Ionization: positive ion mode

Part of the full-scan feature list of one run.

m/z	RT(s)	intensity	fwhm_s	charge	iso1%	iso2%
746.572	826	1.3e1	3	-	-	-
482.413	826	9.9e0	5	-	-	-
101.075	827	2.0e1	12	-	-	-
399.310	827	1.2e1	6	-	-	-
313.918	827	8.1e0	4	-	-	-
302.980	828	2.4e1	5	-	-	-
284.916	828	1.8e1	11	-	-	-
408.380	828	2.5e1	4	-	-	-
790.602	829	1.1e1	5	-	-	-
140.997	829	3.9e1	14	-	-	-
438.396	829	1.5e1	4	-	-	-
639.139	829	1.4e1	4	-	-	-
115.966	830	2.2e1	14	-	-	-
377.322	830	1.3e1	4	-	-	-
154.969	831	1.2e1	6	-	-	-
101.009	831	1.1e1	12	-	-	-
473.344	831	1.0e1	5	-	-	-
286.911	831	9.1e0	7	-	-	-
241.890	831	2.0e1	4	-	-	-
408.370	831	1.5e1	4	-	-	-
319.290	831	1.0e1	5	-	-	-
355.279	831	9.1e0	4	-	-	-
111.523	832	4.8e1	10	-	-	-
141.988	832	3.4e1	7	-	-	-
141.958	832	2.0e1	5	-	-	-
101.070	832	1.5e1	4	-	-	-
101.508	832	1.3e1	8	-	-	-
363.322	833	7.1e0	5	-	-	-
114.016	833	7.1e0	6	-	-	-
140.952	833	6.3e0	5	-	-	-
223.993	834	3.0e1	17	-	-	-
102.131	834	9.1e0	8	-	-	-
100.013	834	2.0e1	19	-	-	-
117.956	834	1.2e1	6	-	-	-
408.381	835	1.4e1	7	-	-	-
429.325	835	1.1e1	4	-	-	-
158.967	836	2.4e1	4	-	-	-
145.959	836	3.1e1	14	-	-	-
113.517	836	6.1e0	4	-	-	-
715.217	836	6.1e0	4	-	-	-
143.963	837	5.0e1	23	-	-	-
256.918	837	1.2e1	8	-	-	-
101.511	837	1.1e1	4	-	-	-
531.403	837	7.4e0	4	-	-	-
284.911	838	1.5e1	5	-	-	-
707.502	839	8.1e0	3	-	-	-
112.520	839	3.5e1	5	-	-	-
284.923	841	1.8e1	4	-	-	-
125.969	841	1.1e1	5	-	-	-
244.885	841	9.1e0	5	-	-	-
541.194	841	2.7e1	3	-	-	-
113.018	842	3.6e1	18	-	-	-
245.895	842	1.6e1	3	-	-	-
337.276	842	3.6e1	7	-	-	-
263.246	842	2.5e1	7	-	-	-
746.582	842	1.2e1	3	-	-	-
128.955	843	6.4e0	4	-	-	-
141.990	844	2.6e1	4	-	-	-
374.313	844	1.1e1	4	-	-	-
377.330	844	9.1e0	4	-	-	-
352.322	845	5.3e1	4	-	-	-
271.096	845	3.8e1	5	-	-	-
541.198	845	3.5e1	2	1	32	-
536.186	845	2.2e1	8	-	-	-
397.390	845	9.1e0	4	-	-	-
224.997	845	8.0e0	4	-	-	-
336.161	845	2.5e1	2	-	-	-
353.335	845	1.6e1	5	-	-	-
540.202	846	3.3e1	4	-	-	-
417.247	846	2.4e1	5	-	-	-
640.153	846	1.4e1	5	-	-	-
538.204	846	9.1e0	4	-	-	-
114.017	846	8.5e0	9	-	-	-
110.021	846	2.3e1	21	-	-	-
452.408	846	2.2e1	5	-	-	-
101.073	846	2.2e1	10	-	-	-
115.969	846	2.1e1	4	-	-	-
270.602	847	2.6e1	6	-	-	-
261.232	847	2.1e1	5	-	-	-
511.235	847	1.8e1	8	-	-	-
284.913	847	1.6e1	5	-	-	-
746.574	847	1.5e1	6	-	-	-
100.962	847	7.1e0	3	-	-	-
113.017	847	3.2e1	18	-	-	-
506.260	847	2.3e1	9	-	-	-
537.193	848	2.6e1	14	-	-	-
685.146	848	1.9e1	4	-	-	-
141.001	848	2.7e1	5	-	-	-
502.232	848	9.3e0	7	-	-	-
639.136	849	2.9e1	9	-	-	-
540.457	849	1.4e1	4	-	-	-
117.964	849	1.3e1	10	-	-	-
614.218	849	7.1e0	5	-	-	-
195.142	849	9.8e0	4	-	-	-
141.984	850	3.7e1	5	-	-	-
966.545	850	1.8e1	4	-	-	-
113.970	850	1.5e1	6	-	-	-
539.692	850	1.5e1	3	-	-	-
484.275	850	1.2e1	5	-	-	-
751.539	850	7.1e0	6	-	-	-
156.994	850	1.2e1	7	-	-	-
123.120	850	7.1e0	3	-	-	-
182.966	851	3.6e1	12	-	-	-
115.965	851	1.8e1	8	-	-	-
449.256	851	2.9e1	6	-	-	-
614.489	851	1.5e1	4	-	-	-
128.957	851	1.0e1	4	-	-	-
271.099	852	5.1e1	9	-	-	-
270.606	852	2.7e1	5	-	-	-
1021.476	852	2.1e1	10	-	-	-
417.251	852	1.6e1	5	-	-	-
542.193	853	2.1e1	7	-	-	-
384.696	853	1.7e1	8	-	-	-
966.524	853	1.3e1	5	-	-	-
735.439	853	1.0e1	4	-	-	-
549.423	854	4.9e1	5	-	-	-
290.616	854	3.1e1	23	-	-	-
355.287	854	2.0e1	6	-	-	-
223.991	854	2.2e1	4	-	-	-
484.290	854	1.6e1	8	-	-	-
617.423	855	3.7e1	4	-	-	-
599.407	855	3.5e1	6	1	61	-
384.197	855	3.1e1	9	-	-	-
507.261	855	2.2e1	2	-	-	-
713.494	855	1.0e1	4	-	-	-
541.192	855	5.1e1	12	-	-	-
112.520	855	2.9e1	18	-	-	-
115.970	855	2.4e1	9	-	-	-
263.247	855	2.0e1	5	-	-	-
158.972	855	1.9e1	7	-	-	-
1021.457	855	1.6e1	6	-	-	-
640.146	855	1.5e1	3	-	-	-
967.564	856	1.7e1	3	-	-	-
117.960	856	9.1e0	5	-	-	-
672.430	856	1.6e1	4	-	-	-
142.988	856	1.3e1	4	-	-	-
633.421	857	4.3e1	2	-	-	-
634.412	857	2.5e1	5	-	-	-
452.397	857	1.2e1	5	-	-	-
101.074	857	1.9e1	9	-	-	-
243.888	858	3.3e1	3	-	-	-
186.985	858	2.9e1	4	-	-	-
485.288	858	2.2e1	4	-	-	-
113.968	858	1.4e1	4	-	-	-
312.264	858	2.9e1	7	-	-	-
270.599	858	2.0e1	5	-	-	-
542.214	858	1.9e1	4	-	-	-
510.446	858	9.1e0	3	-	-	-
502.230	858	7.1e0	4	-	-	-
449.268	859	4.7e1	6	-	-	-
145.959	859	2.4e1	3	-	-	-
643.137	859	1.1e1	3	-	-	-
156.990	859	8.2e0	8	-	-	-
506.250	860	2.8e1	4	-	-	-
337.278	860	1.9e1	5	-	-	-
182.969	860	2.8e1	7	-	-	-
100.014	860	2.0e1	17	-	-	-
149.027	860	1.4e1	4	-	-	-
271.605	860	1.3e1	6	-	-	-
1023.456	860	1.2e1	2	-	-	-
140.997	861	3.8e1	15	-	-	-
290.616	861	3.1e1	23	-	-	-
452.413	861	1.3e1	5	-	-	-
144.985	861	1.3e1	4	-	-	-
528.341	861	1.1e1	3	-	-	-
508.280	861	1.0e1	6	-	-	-
507.269	862	3.8e1	7	-	-	-
115.966	862	2.2e1	22	-	-	-
613.243	862	8.8e0	8	-	-	-
483.269	862	3.6e1	4	-	-	-
536.196	862	1.9e1	4	-	-	-
968.554	863	1.3e1	4	-	-	-
634.645	863	8.1e0	4	-	-	-
967.567	863	3.1e1	10	-	-	-
578.184	863	2.1e1	10	-	-	-
142.994	863	2.0e1	16	-	-	-
537.196	863	2.0e1	7	-	-	-
241.888	863	2.0e1	2	-	-	-
449.273	864	4.7e1	5	-	-	-
965.554	864	2.2e1	4	-	-	-
510.433	864	1.0e1	5	-	-	-
269.112	864	8.1e0	3	-	-	-
483.280	864	3.2e1	5	-	-	-
512.241	864	1.7e1	5	-	-	-
1025.506	864	1.0e1	4	-	-	-
302.987	865	3.7e1	8	-	-	-
182.967	865	3.6e1	3	-	-	-
443.333	865	2.6e1	5	-	-	-
715.198	865	1.3e1	3	-	-	-
506.483	865	6.1e0	7	-	-	-
485.291	866	5.2e1	6	-	-	-
540.202	866	3.8e1	3	-	-	-
543.204	866	2.7e1	5	-	-	-
650.667	866	7.1e0	4	-	-	-
713.204	866	7.1e0	5	-	-	-
1021.468	866	1.5e1	4	-	-	-
685.133	866	1.4e1	3	-	-	-
540.566	867	6.1e0	7	-	-	-
367.194	867	2.4e1	5	-	-	-
580.193	867	1.8e1	5	-	-	-
378.363	867	1.4e1	7	-	-	-
538.547	867	8.1e0	4	-	-	-
117.962	867	7.1e0	3	-	-	-
270.602	868	2.2e1	6	-	-	-
508.275	868	8.1e0	4	-	-	-
485.298	868	3.9e1	5	-	-	-
223.996	868	2.9e1	11	-	-	-
115.971	869	2.2e1	4	-	-	-
101.008	869	1.0e1	6	-	-	-
113.017	869	3.4e1	18	-	-	-
969.574	869	1.1e1	4	-	-	-
302.984	870	4.6e1	8	-	-	-
140.995	870	3.4e1	4	-	-	-
182.964	870	3.1e1	4	-	-	-
284.913	870	2.1e1	4	-	-	-
534.511	870	1.4e1	5	-	-	-
536.193	870	1.1e1	4	-	-	-
689.127	870	1.0e1	4	-	-	-
282.912	870	7.0e0	4	-	-	-
638.670	870	7.1e0	3	-	-	-
507.277	871	4.6e1	8	-	-	-
449.271	871	3.7e1	3	-	-	-
304.982	871	2.0e1	7	-	-	-
485.291	871	4.6e1	8	1	31	-
245.885	871	2.5e1	10	-	-	-
687.126	871	1.7e1	4	-	-	-
540.212	872	5.1e1	6	-	-	-
112.519	872	3.1e1	16	-	-	-
483.281	872	3.0e1	5	-	-	-
145.960	872	2.1e1	7	-	-	-
110.020	872	1.4e1	8	-	-	-
987.513	872	6.5e0	5	-	-	-
965.539	872	2.1e1	3	-	-	-
536.175	872	1.1e1	3	-	-	-
291.116	872	1.1e1	7	-	-	-
101.074	873	2.9e1	9	-	-	-
100.014	873	1.8e1	7	-	-	-
512.239	873	1.5e1	7	-	-	-
304.972	873	1.4e1	5	-	-	-
511.225	873	1.3e1	5	-	-	-
531.404	873	1.0e1	5	-	-	-
554.583	873	9.8e0	4	-	-	-
149.021	873	8.1e0	5	-	-	-
138.983	873	7.4e0	4	-	-	-
142.996	874	1.6e1	4	-	-	-
584.475	874	1.4e1	3	-	-	-
607.174	874	1.0e1	4	-	-	-
286.916	874	1.0e1	7	-	-	-
417.248	874	1.2e1	8	-	-	-
566.571	874	1.0e1	6	-	-	-
989.530	875	8.1e0	4	-	-	-
542.206	875	2.3e1	8	-	-	-
100.010	875	1.2e1	5	-	-	-
302.982	876	3.5e1	10	-	-	-
158.968	876	8.1e0	4	-	-	-
314.279	877	4.7e1	9	-	-	-
291.620	877	2.0e1	6	-	-	-
687.120	877	1.6e1	6	-	-	-
102.131	877	1.3e1	5	-	-	-
606.613	877	1.1e1	4	-	-	-
449.268	877	3.9e1	17	-	-	-
584.486	877	2.0e1	7	-	-	-
137.966	877	1.1e1	4	-	-	-
564.568	877	9.3e0	6	-	-	-
149.029	877	8.1e0	3	-	-	-
141.984	878	3.2e1	4	-	-	-
101.505	878	9.3e0	4	-	-	-
1025.483	878	9.1e0	4	-	-	-
581.605	878	7.0e0	6	-	-	-
271.099	878	3.4e1	4	-	-	-
186.982	878	2.7e1	5	-	-	-
668.353	878	2.3e1	7	1	39	-
337.283	878	1.8e1	12	-	-	-
354.338	878	1.6e1	3	-	-	-
641.137	878	1.5e1	6	-	-	-
368.143	878	1.0e1	4	-	-	-
737.376	879	4.9e1	5	-	-	-
682.372	879	4.2e1	5	1	56	-
367.630	879	3.2e1	5	-	-	-
270.604	879	2.2e1	6	-	-	-
486.299	879	1.3e1	3	-	-	-
580.580	879	9.1e0	3	-	-	-
256.920	879	8.8e0	4	-	-	-
1024.472	879	6.5e0	7	-	-	-
388.144	879	2.1e1	5	-	-	-
566.555	879	1.4e1	5	-	-	-
508.498	879	1.3e1	6	-	-	-
312.267	880	2.0e1	10	-	-	-
967.565	880	1.7e1	3	-	-	-
100.014	880	1.5e1	3	-	-	-
731.443	880	2.7e1	4	-	-	-
492.461	880	1.0e1	9	-	-	-
529.386	881	3.5e1	3	-	-	-
636.297	881	2.5e1	4	-	-	-
110.022	881	1.2e1	3	-	-	-
101.012	881	1.0e1	3	-	-	-
223.991	882	3.0e1	5	-	-	-
145.957	882	2.4e1	12	-	-	-
290.613	882	1.9e1	4	-	-	-
676.676	882	8.1e0	5	-	-	-
568.592	883	1.3e1	4	-	-	-
715.190	883	8.1e0	8	-	-	-
137.965	883	7.1e0	3	-	-	-
114.016	883	1.1e1	5	-	-	-
512.252	883	1.0e1	5	-	-	-
271.099	884	3.4e1	3	-	-	-
138.982	884	1.6e1	7	-	-	-
485.294	884	3.2e1	18	-	-	-
453.796	884	9.1e0	6	-	-	-
537.507	884	8.1e0	6	-	-	-
314.284	885	3.8e1	9	-	-	-
354.341	885	2.9e1	7	-	-	-
578.194	885	1.7e1	4	-	-	-
526.441	885	9.1e0	4	-	-	-
178.992	885	7.1e0	4	-	-	-
506.256	885	1.9e1	4	-	-	-
338.344	885	1.3e1	3	-	-	-
580.210	885	1.2e1	6	-	-	-
138.974	885	1.1e1	6	-	-	-
115.969	886	2.4e1	11	-	-	-
312.267	886	1.8e1	2	-	-	-
534.513	886	1.1e1	5	-	-	-
608.609	886	1.1e1	9	-	-	-
270.605	886	2.0e1	6	-	-	-
284.910	887	3.1e1	5	-	-	-
540.209	887	3.0e1	6	-	-	-
680.144	887	8.1e0	4	-	-	-
549.529	887	6.6e0	4	-	-	-
580.592	887	1.3e1	4	-	-	-
484.295	887	9.1e0	4	-	-	-
685.133	888	2.0e1	10	-	-	-
102.133	888	9.1e0	3	-	-	-
271.094	888	3.6e1	5	-	-	-
588.568	888	1.0e1	4	-	-	-
968.555	889	9.5e0	6	-	-	-
467.278	889	4.6e1	11	1	22	-
304.983	889	1.4e1	5	-	-	-
506.484	889	1.3e1	3	-	-	-
537.192	889	1.1e1	4	-	-	-
113.965	889	9.7e0	10	-	-	-
512.237	889	9.1e0	6	-	-	-
507.273	890	5.1e1	11	-	-	-
542.199	890	2.3e1	4	-	-	-
506.259	890	2.8e1	3	-	-	-
115.965	890	2.2e1	4	-	-	-
482.464	890	1.5e1	4	-	-	-
509.284	890	9.1e0	3	-	-	-
112.521	891	3.5e1	3	-	-	-
564.551	891	1.4e1	4	-	-	-
570.454	891	8.6e0	5	-	-	-
558.529	891	7.6e0	4	-	-	-
603.570	891	6.2e0	4	-	-	-
101.509	892	1.7e1	14	-	-	-
534.510	892	1.3e1	4	-	-	-
624.641	892	7.1e0	4	-	-	-
186.980	893	3.2e1	4	-	-	-
110.018	893	1.9e1	8	-	-	-
102.124	893	1.7e1	3	-	-	-
100.966	893	8.1e0	5	-	-	-
112.518	894	4.7e1	3	-	-	-
302.981	894	3.2e1	7	-	-	-
520.493	894	2.1e1	12	-	-	-
508.494	894	1.8e1	6	-	-	-
137.972	894	1.3e1	4	-	-	-
645.620	894	8.1e0	4	-	-	-
145.957	894	3.3e1	8	-	-	-
540.204	894	2.3e1	6	-	-	-
608.623	894	2.0e1	4	-	-	-
466.431	894	1.4e1	6	-	-	-
682.140	894	1.3e1	3	-	-	-
313.902	894	1.1e1	7	-	-	-
284.915	895	3.3e1	6	-	-	-
290.608	895	1.6e1	5	-	-	-
566.574	895	1.5e1	6	-	-	-
685.112	895	1.0e1	4	-	-	-
464.423	895	7.1e0	5	-	-	-
165.996	896	2.4e1	10	-	-	-
114.018	896	1.5e1	2	-	-	-
579.570	896	9.6e0	5	-	-	-
285.910	896	8.1e0	4	-	-	-
554.575	896	1.2e1	8	-	-	-
264.243	896	1.0e1	4	-	-	-
523.506	896	1.0e1	11	-	-	-
311.263	897	3.8e1	5	-	-	-
286.906	897	2.3e1	4	-	-	-
518.479	897	1.0e1	5	-	-	-
112.120	897	9.8e0	3	-	-	-
467.290	897	3.2e1	3	-	-	-
156.992	897	2.0e1	11	-	-	-
313.905	897	1.2e1	6	-	-	-
158.979	897	1.0e1	5	-	-	-
154.964	897	9.1e0	4	-	-	-
270.098	898	3.9e1	6	-	-	-
138.980	898	2.1e1	3	-	-	-
506.254	898	2.0e1	5	-	-	-
560.532	898	1.4e1	9	-	-	-
544.470	898	6.1e0	5	-	-	-
335.179	898	1.9e1	5	-	-	-
185.999	898	8.1e0	6	-	-	-
449.264	899	2.4e1	8	-	-	-
